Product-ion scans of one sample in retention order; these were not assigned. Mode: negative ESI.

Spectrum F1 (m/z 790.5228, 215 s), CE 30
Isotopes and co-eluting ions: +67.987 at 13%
peak 259.0283 0.5
peak 746.7543 0.9
peak 772.8866 1.9
peak 776.4877 1.9
peak 790.5225 100.0

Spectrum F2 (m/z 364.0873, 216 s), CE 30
peak 59.0158 17.5
peak 61.9890 100.0
peak 75.0085 14.8

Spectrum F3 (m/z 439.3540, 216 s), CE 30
peak 131.0832 100.0
peak 173.0910 83.6

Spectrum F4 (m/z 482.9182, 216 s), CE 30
peak 59.0125 9.0
peak 356.9785 100.0
peak 379.1934 57.3
peak 422.9337 60.4

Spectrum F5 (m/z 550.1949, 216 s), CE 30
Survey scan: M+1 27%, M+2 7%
peak 175.0571 100.0
peak 300.0939 5.2
peak 461.8525 16.2
peak 513.8436 10.3

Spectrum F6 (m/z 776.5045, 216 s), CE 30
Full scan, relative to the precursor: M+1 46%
peak 241.0163 0.6
peak 774.0496 1.1
peak 776.5090 100.0

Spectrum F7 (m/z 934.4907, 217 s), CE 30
peak 814.4578 7.8
peak 814.4826 3.3
peak 817.4175 9.9
peak 817.4402 5.3
peak 850.2474 2.9
peak 874.4750 100.0
peak 874.5253 3.6
peak 874.5649 2.9
peak 890.4153 7.0
peak 890.4520 2.9

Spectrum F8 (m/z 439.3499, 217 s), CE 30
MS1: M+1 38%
peak 131.0831 100.0

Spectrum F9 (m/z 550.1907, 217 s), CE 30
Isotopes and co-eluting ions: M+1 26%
peak 175.0525 100.0
peak 300.0939 22.8
peak 300.1090 12.8

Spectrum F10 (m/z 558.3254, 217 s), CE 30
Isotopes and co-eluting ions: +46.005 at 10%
peak 59.0144 3.3
peak 61.9910 2.3
peak 320.2455 18.0
peak 558.3267 100.0

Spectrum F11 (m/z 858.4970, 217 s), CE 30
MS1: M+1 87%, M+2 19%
peak 776.4955 45.2
peak 776.5305 28.8
peak 798.4683 100.0

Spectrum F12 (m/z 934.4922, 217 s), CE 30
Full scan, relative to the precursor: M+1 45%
peak 814.4573 4.3
peak 817.4072 8.5
peak 817.4447 22.8
peak 874.4858 100.0
peak 885.6951 14.8

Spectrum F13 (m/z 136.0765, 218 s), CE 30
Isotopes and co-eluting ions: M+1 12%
peak 80.9672 100.0

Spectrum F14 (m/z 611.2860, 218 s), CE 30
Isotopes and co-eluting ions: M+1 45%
peak 61.9883 2.6
peak 485.2762 7.3
peak 551.2391 23.4
peak 581.2751 8.0
peak 611.2905 100.0

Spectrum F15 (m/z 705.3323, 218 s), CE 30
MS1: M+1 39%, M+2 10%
peak 59.0141 11.7
peak 247.1683 100.0
peak 397.1389 30.4
peak 415.1451 51.9
peak 415.1532 20.7

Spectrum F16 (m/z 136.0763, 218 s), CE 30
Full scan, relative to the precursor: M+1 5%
peak 66.0142 100.0

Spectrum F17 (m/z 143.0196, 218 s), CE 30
peak 59.0126 100.0
peak 59.0163 26.7

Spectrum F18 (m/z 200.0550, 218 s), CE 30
peak 42.0011 7.8
peak 61.9881 100.0

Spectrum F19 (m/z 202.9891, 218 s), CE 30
peak 44.9999 2.5
peak 59.0143 100.0

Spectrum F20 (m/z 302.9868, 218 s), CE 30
peak 59.0131 15.2
peak 101.0085 79.7
peak 141.0040 94.2
peak 159.0115 100.0
peak 225.0314 59.5

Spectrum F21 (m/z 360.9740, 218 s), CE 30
peak 59.0147 62.9
peak 158.9947 15.1
peak 173.0120 10.5
peak 202.9867 42.7
peak 217.0004 100.0

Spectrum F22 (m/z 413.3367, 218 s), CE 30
peak 131.0813 49.7
peak 173.0888 100.0

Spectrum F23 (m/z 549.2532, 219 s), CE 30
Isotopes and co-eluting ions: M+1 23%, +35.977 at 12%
peak 59.0141 100.0

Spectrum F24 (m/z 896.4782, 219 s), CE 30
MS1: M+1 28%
peak 61.9900 10.5
peak 896.4675 100.0

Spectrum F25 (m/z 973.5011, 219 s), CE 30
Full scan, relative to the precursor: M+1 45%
peak 856.4482 41.1
peak 929.4498 71.4
peak 929.4904 100.0
peak 973.5012 43.9

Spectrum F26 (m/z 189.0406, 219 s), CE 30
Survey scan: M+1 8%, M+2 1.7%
peak 58.0077 10.0
peak 69.0006 15.2
peak 71.0146 13.7
peak 73.0306 6.7
peak 86.0022 67.1
peak 96.9944 5.2
peak 98.0006 12.3
peak 99.0105 100.0
peak 113.9964 14.3
peak 129.0219 24.3

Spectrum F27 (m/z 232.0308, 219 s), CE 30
peak 61.9872 100.0

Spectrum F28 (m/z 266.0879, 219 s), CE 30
peak 61.9894 7.6
peak 96.9582 28.4
peak 108.0229 20.0
peak 133.0162 33.2
peak 150.0421 100.0

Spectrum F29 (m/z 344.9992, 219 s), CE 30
peak 44.9976 10.5
peak 59.0152 67.7
peak 143.0191 9.4
peak 158.9982 14.8
peak 159.0329 51.9
peak 201.0242 100.0
peak 202.0221 27.9
peak 202.9807 11.2
peak 202.9956 5.6
peak 203.0277 94.9

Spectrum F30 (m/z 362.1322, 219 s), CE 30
peak 58.0340 57.9
peak 61.9872 99.8
peak 148.0399 61.7
peak 173.0129 100.0
peak 217.0039 74.7
peak 220.0034 75.2
peak 300.9915 87.9

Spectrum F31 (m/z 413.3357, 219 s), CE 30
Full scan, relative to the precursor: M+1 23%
peak 59.0125 16.8
peak 131.0817 100.0
peak 173.0862 46.0
peak 395.3406 17.4

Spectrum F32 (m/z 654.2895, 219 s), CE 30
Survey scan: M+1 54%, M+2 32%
peak 280.0034 12.5
peak 507.2403 28.0
peak 538.2334 28.8
peak 594.2765 100.0
peak 654.2924 12.7

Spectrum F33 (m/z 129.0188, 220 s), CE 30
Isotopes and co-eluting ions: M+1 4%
peak 42.0014 100.0

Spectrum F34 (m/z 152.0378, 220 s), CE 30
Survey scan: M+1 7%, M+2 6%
peak 79.9574 100.0
peak 93.9751 2.2
peak 106.9825 2.9

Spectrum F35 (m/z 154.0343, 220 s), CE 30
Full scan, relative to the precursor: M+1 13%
peak 81.9522 100.0

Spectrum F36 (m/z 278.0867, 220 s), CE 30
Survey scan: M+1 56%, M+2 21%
peak 61.9839 27.0
peak 98.0259 50.9
peak 106.0448 11.8
peak 136.0762 100.0

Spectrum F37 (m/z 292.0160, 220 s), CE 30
peak 59.0125 30.3
peak 230.9962 100.0

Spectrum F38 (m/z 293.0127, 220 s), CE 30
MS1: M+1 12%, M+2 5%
peak 43.0032 22.3
peak 112.9872 27.1
peak 132.9830 19.6
peak 138.9890 100.0
peak 221.1570 63.1
peak 230.9960 83.8
peak 232.9262 51.8
peak 277.9849 56.6

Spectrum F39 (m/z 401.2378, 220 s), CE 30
peak 59.0143 49.2
peak 294.9021 100.0
peak 383.0135 45.6

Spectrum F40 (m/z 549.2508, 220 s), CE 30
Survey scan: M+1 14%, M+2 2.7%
peak 152.0423 100.0

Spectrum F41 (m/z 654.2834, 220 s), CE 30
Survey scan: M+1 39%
peak 261.9943 17.3
peak 538.2318 24.8
peak 594.2766 100.0

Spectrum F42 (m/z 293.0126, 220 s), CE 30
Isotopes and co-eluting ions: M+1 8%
peak 59.0181 13.9
peak 112.9856 14.9
peak 113.0253 10.5
peak 120.9765 30.8
peak 138.9878 43.6
peak 143.9916 11.8
peak 220.1454 11.0
peak 230.1064 13.7
peak 230.9989 100.0
peak 277.9874 19.2

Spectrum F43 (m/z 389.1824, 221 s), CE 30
peak 59.0139 100.0
peak 152.0372 72.9
peak 186.1212 48.4
peak 329.0025 21.5

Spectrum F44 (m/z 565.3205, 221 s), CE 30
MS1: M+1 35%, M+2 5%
peak 78.9589 2.7
peak 152.0372 4.1
peak 152.9930 33.9
peak 283.2649 5.1
peak 437.2630 100.0

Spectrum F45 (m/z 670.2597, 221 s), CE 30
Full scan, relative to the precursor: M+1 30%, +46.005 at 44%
peak 152.0363 6.5
peak 295.9842 54.6
peak 437.2649 4.4
peak 554.2118 12.5
peak 589.9177 2.6
peak 610.2485 13.1
peak 670.2685 100.0

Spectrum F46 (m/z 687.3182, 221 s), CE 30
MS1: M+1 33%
peak 61.9859 4.0
peak 152.0415 6.2
peak 253.0878 2.0
peak 271.1704 17.6
peak 289.1780 57.8
peak 397.1321 38.9
peak 415.1419 100.0
peak 586.8609 15.2
peak 687.3133 57.7

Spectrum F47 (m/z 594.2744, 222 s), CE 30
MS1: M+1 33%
peak 152.9969 10.8
peak 262.0004 12.0
peak 280.0050 4.5
peak 485.2776 10.4
peak 507.2376 42.4
peak 538.2241 12.5
peak 550.3091 3.2
peak 558.3244 3.2
peak 558.3542 3.2
peak 594.2736 100.0

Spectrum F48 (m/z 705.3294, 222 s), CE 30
peak 59.0147 7.2
peak 119.0344 7.6
peak 125.0235 5.2
peak 179.0573 31.3
peak 227.1871 21.1
peak 289.1614 15.9
peak 289.1782 99.4
peak 289.1887 51.7
peak 397.1303 83.8
peak 415.1434 100.0

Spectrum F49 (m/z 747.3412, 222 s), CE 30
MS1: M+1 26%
peak 59.0158 3.3
peak 190.8995 23.5
peak 271.1626 15.7
peak 289.1793 36.1
peak 397.1510 21.2
peak 415.1207 13.0
peak 415.1387 100.0
peak 687.2750 5.6
peak 687.3210 61.2
peak 687.3486 44.5

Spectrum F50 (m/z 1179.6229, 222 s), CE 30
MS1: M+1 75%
peak 817.3807 7.0
peak 861.4438 3.0
peak 1119.6180 100.0

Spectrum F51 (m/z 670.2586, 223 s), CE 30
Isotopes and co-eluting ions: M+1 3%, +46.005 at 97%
peak 61.9898 6.4
peak 295.9859 10.5
peak 554.2254 9.6
peak 607.8784 25.1
peak 610.2628 25.1
peak 647.2998 15.5
peak 647.3301 25.9
peak 670.2655 100.0

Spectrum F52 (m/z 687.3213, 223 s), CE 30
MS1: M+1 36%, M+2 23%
peak 179.0574 5.0
peak 235.0816 14.2
peak 271.1734 18.3
peak 289.1778 72.0
peak 397.1367 53.5
peak 397.1534 11.1
peak 415.1418 100.0
peak 669.2870 14.4
peak 687.3285 19.4

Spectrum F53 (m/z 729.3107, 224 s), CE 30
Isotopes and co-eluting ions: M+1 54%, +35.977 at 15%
peak 61.9900 7.4
peak 355.0227 10.6
peak 613.2512 23.2
peak 625.2487 53.8
peak 643.3019 38.0
peak 647.3118 100.0
peak 669.2526 7.3
peak 669.2846 43.6
peak 669.3154 7.3
peak 729.3115 30.3

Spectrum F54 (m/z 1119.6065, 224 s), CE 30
peak 541.1768 4.0
peak 559.1736 2.7
peak 559.1953 1.8
peak 577.1874 3.7
peak 817.3961 3.8
peak 843.3537 3.3
peak 843.3853 3.3
peak 843.4006 4.4
peak 843.4128 5.5
peak 1119.6130 100.0

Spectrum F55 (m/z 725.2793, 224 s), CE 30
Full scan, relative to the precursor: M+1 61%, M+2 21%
peak 315.0464 10.8
peak 609.2302 15.0
peak 643.2716 7.7
peak 643.3019 100.0
peak 665.2429 35.2
peak 665.2693 46.9

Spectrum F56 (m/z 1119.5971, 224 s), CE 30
peak 817.3829 9.9
peak 835.3871 6.6
peak 1119.5936 100.0

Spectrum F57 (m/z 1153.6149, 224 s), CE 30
peak 541.1703 5.0
peak 817.3746 10.8
peak 1093.5760 37.6
peak 1093.6088 100.0
peak 1093.7087 7.2

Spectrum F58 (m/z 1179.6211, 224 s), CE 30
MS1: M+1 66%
peak 559.1852 3.5
peak 835.4216 3.2
peak 1119.6086 100.0
peak 1119.6543 11.8
peak 1119.7018 8.7

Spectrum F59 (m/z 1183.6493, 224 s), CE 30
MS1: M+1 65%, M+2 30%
peak 869.4135 4.8
peak 1123.6167 10.8
peak 1123.6503 100.0
peak 1123.6901 10.8

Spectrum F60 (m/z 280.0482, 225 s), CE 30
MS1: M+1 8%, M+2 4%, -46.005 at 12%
peak 61.9892 14.1
peak 75.0103 7.7
peak 79.9584 28.3
peak 80.9651 100.0
peak 136.9901 7.0
peak 176.0458 9.0
peak 200.0902 9.6
peak 249.0284 5.4
peak 250.0413 30.3
peak 280.0463 61.5

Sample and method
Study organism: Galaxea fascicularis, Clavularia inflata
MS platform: ABI Sciex 6600 TripleTOF
Method: HILIC, negative mode
Material: whole coral holobiont
Treatment: heat stress (33 °C)
Time: 72 h
Sample: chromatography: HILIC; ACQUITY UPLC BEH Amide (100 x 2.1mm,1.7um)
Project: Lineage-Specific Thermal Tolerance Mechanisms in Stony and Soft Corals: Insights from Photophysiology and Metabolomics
